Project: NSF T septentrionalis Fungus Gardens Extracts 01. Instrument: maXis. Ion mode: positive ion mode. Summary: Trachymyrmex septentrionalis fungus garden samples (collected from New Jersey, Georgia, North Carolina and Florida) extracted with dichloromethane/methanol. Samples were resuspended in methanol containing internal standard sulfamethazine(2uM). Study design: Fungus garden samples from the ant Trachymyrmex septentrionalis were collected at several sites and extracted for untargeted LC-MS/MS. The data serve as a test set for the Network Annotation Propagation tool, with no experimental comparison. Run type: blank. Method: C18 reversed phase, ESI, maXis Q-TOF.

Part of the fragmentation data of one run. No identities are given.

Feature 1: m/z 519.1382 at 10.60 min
415.0354	16
346.9728	25
345.9737	14
344.9781	42
327.9747	12
326.9623	21
301.0608	24
300.0615	34
299.0623	100
283.0372	26
282.0490	15
281.0488	37
265.0207	9
225.0436	23

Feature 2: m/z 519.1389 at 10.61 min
359.0234	12
344.9737	10
341.0137	11
326.9615	11
301.0609	13
300.0607	18
299.0598	100
284.0444	12
283.0323	20
282.0584	14
281.0532	58
267.0110	11
265.0179	12
225.0420	16

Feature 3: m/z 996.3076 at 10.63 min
553.9925	20
430.0960	19
429.0834	34
416.0315	28
371.1004	17
360.0251	28
359.0308	19
357.0701	17
356.0761	40
355.0711	100
299.0595	39
281.0488	12
223.1656	11
223.0626	20

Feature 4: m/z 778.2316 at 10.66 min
514.3158	24
488.0172	16
429.0868	49
423.3723	16
371.1035	43
359.0281	84
357.0705	20
356.0701	56
355.0722	100
341.0131	16
299.0614	28
285.0099	41
281.0499	29
265.0776	20

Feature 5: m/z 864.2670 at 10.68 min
429.0891	17
373.0958	23
371.1059	19
359.0273	40
357.0663	15
356.0721	52
355.0732	100
341.0106	43
299.0662	14
281.0486	19
239.0730	19
238.0776	16
237.0761	26
225.0448	23

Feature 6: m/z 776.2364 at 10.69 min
693.9841	22
448.4363	21
430.0830	27
426.1561	19
359.0333	33
357.0755	22
355.0700	100
341.0223	45
299.0639	51
287.0091	21
281.0491	36
233.1727	21
225.0414	37
223.0631	23

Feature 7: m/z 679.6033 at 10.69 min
679.6089	53
677.5063	32
677.4702	34
607.3937	57
551.3207	100
495.2613	60
439.2007	22
423.3606	21
405.3473	33
360.3129	27
338.9838	21
229.1418	21
211.1471	23
203.1791	24

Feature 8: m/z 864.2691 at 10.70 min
445.3363	8
429.0944	23
415.0396	19
371.1068	19
360.0291	11
359.0238	15
356.0709	31
355.0699	100
341.0123	13
300.0604	11
299.0578	24
285.0123	10
281.0476	12
237.0801	26

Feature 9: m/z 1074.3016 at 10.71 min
720.5920	18
446.1296	19
445.1190	43
430.0860	46
429.0835	43
373.1100	30
360.0280	30
357.0627	32
355.0701	100
302.0740	21
299.0641	39
297.0844	24
241.0940	20
224.0624	20

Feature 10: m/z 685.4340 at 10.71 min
685.4355	100
665.4756	15
609.3901	19
608.3994	12
597.4059	20
520.4871	13
489.4960	12
476.1615	16
429.0183	15
277.2196	15
261.1824	19
259.2313	12
202.1631	18
200.1307	17

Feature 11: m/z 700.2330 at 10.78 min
430.0899	14
373.0694	9
371.1053	15
359.0324	68
357.0765	12
356.0684	47
355.0721	100
341.0221	11
299.0608	54
286.0118	11
285.0089	25
281.0540	16
225.0424	24
223.0643	14

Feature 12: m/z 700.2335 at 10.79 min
429.0874	12
361.0257	11
359.0284	48
357.0717	16
356.0719	29
355.0699	100
341.0183	15
300.0626	13
299.0611	50
285.0093	32
281.0501	15
268.9767	13
225.0427	13
223.0624	14

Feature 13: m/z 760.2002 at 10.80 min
373.0778	14
371.1011	12
359.0275	26
357.0675	20
356.0689	43
355.0696	100
301.0578	10
300.0615	11
299.0632	68
285.0060	14
281.0497	25
266.9994	9
225.0435	18
223.0643	39

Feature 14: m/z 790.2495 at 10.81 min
429.0869	27
415.0399	10
371.1014	18
359.0271	47
357.0690	25
356.0700	32
355.0713	100
341.0177	20
299.0640	25
281.0484	14
238.0766	24
237.0787	74
225.0454	19
223.0611	17

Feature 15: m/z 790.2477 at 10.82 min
429.0875	26
415.0353	12
371.1014	16
360.0318	11
359.0290	52
357.0713	13
356.0700	31
355.0707	100
341.0189	16
299.0628	47
285.0098	24
281.0494	11
237.0801	58
223.0641	18

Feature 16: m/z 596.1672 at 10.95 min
418.9943	35
401.9849	30
401.0117	28
400.9837	21
373.0800	26
357.0680	25
355.0706	100
341.0218	18
310.3054	26
299.0614	39
285.0111	34
281.0519	42
268.9705	18
239.0956	28

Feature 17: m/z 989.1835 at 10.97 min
935.2136	5
934.2251	7
933.2281	28
932.2218	46
931.3557	5
931.2214	61
930.2253	65
929.2264	100
436.0680	5
299.0585	5
283.0460	5
265.0160	5
226.0632	4
218.0300	5

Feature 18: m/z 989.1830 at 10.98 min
987.0590	8
960.1758	6
935.2241	8
934.1759	9
933.2787	12
933.2245	36
932.2315	38
931.2276	88
930.2258	100
929.2256	86
900.0591	8
617.1509	6
509.0934	6
313.1143	6

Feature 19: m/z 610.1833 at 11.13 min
418.9946	19
415.0371	16
400.9832	23
357.0708	18
356.0725	46
355.0701	100
344.9782	13
303.0207	14
300.0613	14
299.0626	64
285.0099	50
281.0498	13
266.9983	20
239.0955	48

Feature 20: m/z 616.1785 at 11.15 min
421.9933	30
403.9799	26
359.0659	36
358.0676	65
357.0674	100
356.0701	49
302.0631	25
301.0604	43
299.0613	30
288.0096	25
287.0067	47
285.0114	35
241.0912	37
240.0989	27

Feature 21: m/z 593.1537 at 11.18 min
591.3992	14
531.0148	10
418.9923	16
344.9796	12
338.3617	12
327.3335	20
311.3136	25
310.3085	100
309.3232	12
305.1285	12
305.0270	12
301.0790	15
299.0656	27
285.0156	24

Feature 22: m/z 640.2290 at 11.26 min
577.4426	5
541.3933	5
513.2557	11
441.0302	6
311.1022	8
283.2671	6
272.2351	8
255.0964	7
239.0715	5
238.0829	24
237.0802	100
223.0659	5
222.9688	5
172.0390	8

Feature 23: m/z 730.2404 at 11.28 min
728.3752	4
727.9692	5
563.5019	5
311.0995	11
299.0495	7
257.1950	4
254.0690	3
243.1091	4
239.0806	7
238.0796	15
237.0802	100
225.0892	4
223.0636	18
209.0965	5

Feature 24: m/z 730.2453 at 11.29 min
311.0996	11
299.0664	4
239.0758	14
238.0799	29
237.0794	100
225.0835	3
224.0668	4
223.0629	10

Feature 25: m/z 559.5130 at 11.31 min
559.5191	100
557.5848	4
556.2893	8
541.0435	7
538.9867	7
462.9508	7
352.0492	10
242.2840	5
236.1257	11
227.0347	8

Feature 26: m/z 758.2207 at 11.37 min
503.1057	20
429.0851	23
415.0367	56
360.0336	18
359.0275	77
355.0717	45
344.9705	17
341.0152	31
300.0645	17
299.0611	100
281.0509	31
240.0938	18
239.0955	26
225.0441	20

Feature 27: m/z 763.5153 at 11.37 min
431.0903	34
417.0298	53
416.0382	42
361.0276	100
355.0751	59
343.0163	33
342.0155	72
302.0557	42
301.0614	58
299.0647	92
285.0179	35
281.0506	49
239.0971	36
225.0448	49

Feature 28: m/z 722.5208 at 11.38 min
685.4354	100
666.4626	7
664.4379	10
663.4516	7
628.4603	9
608.3967	11
607.3905	23
552.3328	20
551.3298	53
496.2822	9
495.2647	56
439.2224	9
347.9638	9
222.2328	8

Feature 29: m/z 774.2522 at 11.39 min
429.0920	15
373.0895	12
371.1021	11
359.0297	39
357.0672	18
356.0710	23
355.0699	100
341.0195	9
299.0639	34
297.0800	9
285.0130	24
281.0508	10
225.0414	9
223.0645	11

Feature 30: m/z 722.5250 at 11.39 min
719.5662	13
685.4315	92
664.4543	29
608.3945	26
607.3883	67
583.4580	13
552.3310	43
551.3262	100
519.3442	15
496.2589	14
495.2637	63
439.2176	17
367.0382	13
181.0899	15

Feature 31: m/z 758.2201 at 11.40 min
429.0873	25
416.0360	28
415.0361	50
360.0304	28
359.0269	59
355.0698	34
341.0183	29
301.0591	16
300.0619	27
299.0620	100
281.0501	34
239.0943	44
225.0433	17
221.0836	12

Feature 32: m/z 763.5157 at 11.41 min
418.0336	27
417.0350	79
415.0410	45
361.0267	82
360.0262	59
359.0265	49
357.0711	44
301.0621	71
300.0593	83
299.0596	100
281.0507	35
241.0917	39
239.0946	34
225.0431	35

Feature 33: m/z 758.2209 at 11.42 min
429.0898	26
416.0373	30
415.0352	49
361.0255	24
360.0288	21
359.0288	74
355.0685	53
344.9776	18
341.0186	23
300.0641	23
299.0611	100
281.0517	39
239.0950	31
225.0417	36

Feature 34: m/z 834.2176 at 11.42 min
779.1996	16
429.0874	21
371.0987	11
359.0269	20
357.0752	15
356.0695	36
355.0694	100
342.0211	13
341.0176	9
299.0614	38
297.0800	8
285.0103	11
281.0510	21
223.0629	25

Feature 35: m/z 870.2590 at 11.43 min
431.0874	30
429.0898	31
373.0959	29
361.0298	53
358.0733	42
357.0700	94
356.0711	67
355.0692	100
301.0658	33
300.0639	33
287.0045	26
239.0775	45
238.0801	35
237.0796	76

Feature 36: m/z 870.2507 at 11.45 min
430.0862	28
429.0892	50
372.1074	40
362.0278	30
361.0287	48
360.0284	31
359.0266	32
357.0688	100
356.0740	84
355.0711	95
300.0582	50
299.0583	55
239.0799	29
237.0802	82

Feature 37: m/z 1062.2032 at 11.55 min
1009.2495	12
1008.2520	9
1007.2492	39
1006.2482	31
1005.2587	62
1004.6354	10
1004.3735	9
1004.2439	100
1003.2344	88
1002.3060	7
745.9658	11
541.1346	9
282.0690	11
227.0398	10

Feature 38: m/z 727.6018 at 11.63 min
727.5943	100
725.5431	6
698.5812	8
685.4603	7
667.5645	7
574.4718	7
459.2736	7
394.8683	10
360.3141	7
333.3255	7
321.2480	10
320.2368	7
319.2222	18
229.1550	9

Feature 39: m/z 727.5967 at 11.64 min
727.5982	100
725.6833	13
725.6233	13
725.1460	16
724.6724	10
708.1285	12
703.9871	12
686.4260	19
685.4352	10
398.3745	15
339.1047	12
320.2304	25
319.2232	61
207.1783	15

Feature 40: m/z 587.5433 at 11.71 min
587.5470	100
585.5825	14
585.4694	9
585.4346	10
531.1750	5
527.2788	15
519.2532	6
489.2720	15
352.3347	14
320.1572	7
314.2260	14
297.1307	12
290.0251	11

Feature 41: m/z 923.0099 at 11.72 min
789.9800	71
623.0353	32
534.9941	44
490.0662	36
430.0851	33
415.0276	32
373.0950	44
371.0664	40
359.0203	49
357.0632	34
356.0634	36
355.0670	100
239.0956	42
233.1724	34

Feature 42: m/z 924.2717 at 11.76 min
922.0095	100
920.7459	6
647.2299	9
565.9594	6
429.0869	20
373.0860	9
371.1107	9
358.0701	7
357.0704	14
356.0750	21
355.0688	35
341.0246	6
299.0579	12
297.1163	6

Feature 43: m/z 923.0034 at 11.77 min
923.0109	100
712.1431	18
463.9415	18
445.1286	24
430.0747	31
429.0896	46
372.1057	25
371.1017	86
356.0793	15
355.0668	56
300.0638	22
298.0926	15
266.1819	18
239.0984	45

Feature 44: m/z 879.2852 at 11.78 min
722.6885	11
643.4674	7
417.0345	6
416.2058	7
412.2642	10
385.6878	9
385.1164	4
337.1355	8
311.0997	12
240.0800	10
239.8380	8
239.0760	13
238.0733	29
237.0785	100

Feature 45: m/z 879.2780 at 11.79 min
876.6776	9
809.7465	7
717.9614	7
602.3934	8
388.2076	10
386.1145	8
383.3745	11
313.0898	13
311.0998	21
299.0585	6
239.0769	11
238.0798	45
237.0808	100
221.0465	6

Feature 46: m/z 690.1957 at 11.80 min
432.0852	39
431.0843	35
362.0274	60
361.0269	100
360.0287	44
359.0281	39
358.0664	38
357.0681	54
356.0686	36
343.0149	42
240.0949	33
239.0954	42
227.0409	44
225.0399	42

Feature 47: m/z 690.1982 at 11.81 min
432.0895	20
431.0851	29
363.0230	24
362.0266	55
361.0263	100
360.0279	62
359.0262	44
358.0688	33
357.0671	33
356.0693	22
344.0113	24
343.0140	37
342.0198	20
239.0948	29

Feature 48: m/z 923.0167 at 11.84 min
923.0056	100
844.0392	16
731.0713	12
636.3422	15
615.0027	22
581.4787	17
445.1239	19
430.0943	29
429.0782	12
427.1621	17
360.0258	17
356.0642	24
355.0657	33
257.1484	26

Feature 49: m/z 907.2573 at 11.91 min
431.0957	25
429.1104	21
429.0842	18
373.0787	15
359.0263	50
356.0802	20
355.0703	100
343.0121	19
299.0620	37
282.0508	18
281.0526	15
239.0918	44
225.0522	17
225.0390	14

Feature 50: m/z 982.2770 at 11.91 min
431.0901	16
429.0849	80
417.0386	23
416.0385	39
413.1534	16
359.0261	22
356.0755	28
355.0669	56
341.0168	28
300.0565	39
299.0648	100
281.0500	36
239.0987	46
225.0442	17

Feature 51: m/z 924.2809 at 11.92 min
922.0163	100
921.5838	8
430.1085	10
429.0785	17
400.9965	10
373.0988	10
371.1008	29
360.0286	9
359.0345	14
356.0642	10
355.0723	19
299.0583	15
282.0521	17
227.0339	8

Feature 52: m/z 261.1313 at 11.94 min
261.1294	100
259.1412	7
228.8919	7
220.1700	5
216.1312	7
206.1232	8
192.1517	6

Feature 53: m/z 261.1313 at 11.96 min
261.1329	100
259.1460	5
183.0944	7
170.0913	9

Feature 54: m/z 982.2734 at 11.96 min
445.1249	17
429.0897	37
415.0382	35
361.0278	23
360.0261	17
359.0304	41
357.0653	23
356.0725	36
355.0701	100
300.0789	15
299.0605	76
281.0486	34
239.0974	49
225.0407	24

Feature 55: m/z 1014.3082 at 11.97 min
445.1219	26
429.0919	22
359.0269	50
356.0706	21
355.0719	100
343.0147	12
341.0293	12
299.0622	37
285.0040	11
239.0757	13
237.0796	25
225.0418	11
224.0670	12
223.0776	16

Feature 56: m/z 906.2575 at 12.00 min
489.0571	16
431.0842	25
430.0880	21
429.0900	80
415.0333	19
360.0336	16
359.0278	53
357.0691	21
356.0635	20
355.0683	100
341.0212	17
299.0612	46
239.0933	57
221.0826	24

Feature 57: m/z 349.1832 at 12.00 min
349.1872	100
301.1268	8
278.1440	4
268.1850	12
212.9220	8

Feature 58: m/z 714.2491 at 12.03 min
712.4739	9
712.3040	8
695.5493	8
651.9816	8
606.0081	7
591.4402	11
579.1708	10
340.0613	9
332.0161	7
317.2243	10
311.1065	18
239.0799	15
237.0788	100
210.0412	9

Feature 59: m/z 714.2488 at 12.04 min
711.2958	5
568.3748	5
550.1070	5
358.0493	4
356.0611	9
312.0930	10
299.0681	5
255.0932	4
239.0808	12
238.0813	26
237.1687	6
237.0796	100
223.0600	11
207.0655	7

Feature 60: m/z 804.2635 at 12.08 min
763.0315	9
747.5017	8
654.6794	7
603.5325	7
400.8655	8
380.9306	7
370.8929	7
367.7651	8
324.2000	7
297.9457	9
239.0729	14
238.0811	28
237.0785	100
223.0616	15
